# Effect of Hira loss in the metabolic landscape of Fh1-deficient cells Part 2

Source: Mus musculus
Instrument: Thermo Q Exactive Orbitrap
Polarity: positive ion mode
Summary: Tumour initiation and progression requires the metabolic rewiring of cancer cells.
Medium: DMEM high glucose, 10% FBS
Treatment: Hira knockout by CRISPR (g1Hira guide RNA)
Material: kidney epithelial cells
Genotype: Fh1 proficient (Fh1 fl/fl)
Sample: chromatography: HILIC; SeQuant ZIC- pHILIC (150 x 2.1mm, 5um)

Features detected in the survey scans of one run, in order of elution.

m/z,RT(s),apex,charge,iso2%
158.118,210,3.2e5,-,-
114.078,210,2.5e5,-,-
141.066,211,9.9e5,1,-
302.305,211,3.2e5,-,-
189.073,211,1.7e5,-,-
212.112,211,1.2e5,-,-
198.112,213,1.2e5,-,-
300.289,214,8.5e5,1,-
294.155,214,2.7e5,-,-
137.046,214,2.4e5,-,-
788.614,214,2.0e5,-,-
410.183,214,1.3e5,-,-
251.054,214,1.2e5,-,-
126.091,214,9.6e4,-,-
760.584,215,9.2e5,1,14
212.105,215,5.1e5,-,-
461.138,215,3.3e5,-,-
478.254,215,2.8e5,-,-
212.129,215,2.4e5,-,-
787.602,215,2.2e5,-,-
424.186,215,2.2e5,-,-
212.078,215,2.1e5,-,-
97.040,215,2.1e5,-,-
212.064,215,2.0e5,-,-
470.238,215,1.9e5,-,-
706.536,215,1.8e5,-,-
89.071,215,1.5e5,-,-
259.069,215,1.4e5,-,-
377.174,216,1.1e6,1,-
732.553,216,7.3e5,-,-
237.087,216,5.4e5,-,-
166.100,216,4.0e5,-,-
512.249,216,3.4e5,1,-
91.054,216,3.2e5,-,-
568.311,216,2.7e5,-,-
549.299,216,2.4e5,-,-
746.604,216,2.1e5,-,-
200.172,216,1.9e5,-,-
120.090,216,1.9e5,-,-
784.582,216,1.8e5,-,-
